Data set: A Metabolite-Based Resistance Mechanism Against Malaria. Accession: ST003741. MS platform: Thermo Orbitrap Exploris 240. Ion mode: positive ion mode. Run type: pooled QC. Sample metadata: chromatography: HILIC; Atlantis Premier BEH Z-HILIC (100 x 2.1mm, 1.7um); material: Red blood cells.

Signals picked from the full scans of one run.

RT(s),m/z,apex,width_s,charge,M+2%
1037,850.2809,3.4e5,17,-,-
1037,890.1751,3.0e5,13,-,-
1037,64.0156,2.8e5,48,-,-
1037,837.0518,1.8e5,19,-,-
1037,802.4718,1.8e5,9,-,-
1037,794.3660,1.6e5,18,-,-
1037,805.8972,1.5e5,16,-,-
1037,843.0537,1.5e5,27,-,-
1038,840.3883,6.0e5,10,-,-
1038,887.5260,2.4e5,5,-,-
1038,840.8323,2.0e5,7,-,-
1038,894.6416,1.7e5,13,-,-
1038,896.6431,1.6e5,15,-,-
1038,795.4206,1.4e5,13,-,-
1039,842.1656,3.9e5,38,-,-
1039,721.4780,3.6e5,7,-,-
1039,896.5260,2.7e5,14,-,-
1039,756.4502,2.6e5,10,2,-
1039,797.7366,2.5e5,13,-,-
1039,839.9972,2.5e5,8,-,-
1039,794.2094,2.3e5,10,-,-
1039,723.3831,2.1e5,6,-,-
1039,838.3303,2.1e5,25,-,-
1039,190.9790,2.0e5,45,-,-
1039,896.4083,1.7e5,9,-,-
1039,765.3036,1.7e5,11,-,-
1039,813.0041,1.6e5,25,-,-
1039,93.4636,1.5e5,37,-,-
1039,896.8775,1.3e5,10,-,-
1039,892.5271,1.2e5,13,-,-
1040,888.2323,3.0e5,7,-,-
1040,887.2899,2.6e5,13,-,-
1040,800.2602,2.5e5,14,-,-
1040,858.0612,2.3e5,5,-,-
1040,805.7409,2.1e5,7,-,-
1040,843.1091,2.1e5,19,-,-
1040,896.5823,2.1e5,9,-,-
1040,888.4089,1.9e5,29,-,-
1040,887.1122,1.8e5,15,-,-
1040,794.5257,1.4e5,7,-,-
1040,886.3488,1.4e5,8,-,-
1040,886.2883,1.1e5,10,-,-
1040,149.9525,9.5e4,20,-,-
1040,98.9875,8.6e4,10,-,-
1041,842.2772,4.9e5,10,-,-
1041,893.1166,3.9e5,6,1,-
1041,838.1637,2.9e5,5,1,-
1041,794.9980,2.8e5,7,-,-
1041,798.0004,2.7e5,6,-,-
1041,755.0987,2.4e5,7,-,-
1041,802.2617,2.4e5,7,-,-
1041,756.6498,1.9e5,8,-,-
1041,800.5248,1.8e5,7,-,-
1041,838.4971,1.7e5,8,-,-
1041,793.8937,1.5e5,8,-,-
1041,723.2396,1.5e5,9,-,-
1041,840.0553,1.2e5,7,-,-
1041,210.1097,8.7e4,11,-,-
1042,757.6015,4.1e5,29,-,-
1042,893.0562,3.6e5,6,-,-
1042,756.3996,3.4e5,5,-,-
1042,723.2877,2.1e5,6,-,-
1042,805.5296,1.6e5,6,-,-
1042,795.3667,1.5e5,11,-,-
1042,845.9414,1.5e5,6,-,-
1042,858.1132,1.5e5,7,3,-
1042,893.5842,1.4e5,11,-,-
1042,779.8820,1.2e5,8,-,-
1042,192.9759,1.2e5,29,-,-
1042,836.5514,1.2e5,6,-,-
1042,805.4229,1.1e5,19,-,-
1043,721.0961,3.1e5,37,-,-
1043,858.2262,1.9e5,12,-,-
1043,891.4107,1.8e5,11,-,-
1043,889.1758,1.3e5,7,-,-
1044,887.9968,2.2e5,8,-,-
1044,837.1081,2.0e5,9,-,-
1044,839.6645,1.4e5,9,-,-
1044,837.4425,1.1e5,7,-,-
1044,793.1566,1.1e5,5,-,-
1044,848.0509,1.1e5,10,-,-
1045,805.4758,1.6e5,15,-,-
1045,887.8793,1.6e5,8,-,-
1045,846.7746,1.4e5,6,-,-
1045,892.7624,1.4e5,14,-,-
1045,723.1918,1.3e5,8,-,-
1045,796.6850,1.1e5,7,-,-
1045,892.8203,8.3e4,11,-,-
1046,890.1165,1.8e5,5,-,-
1046,887.2315,1.6e5,7,-,-
1046,847.0509,1.0e5,9,-,-
1046,886.5279,1.0e5,6,-,-
1047,892.7026,1.2e5,10,-,-
1047,885.5777,1.1e5,9,-,-
1047,754.9497,1.1e5,8,-,-
1047,836.2186,1.0e5,8,-,-
1047,837.2769,9.7e4,6,-,-
1047,896.2911,9.1e4,6,-,-
1047,813.0553,7.6e4,7,-,-
1048,887.9374,1.1e5,7,-,-
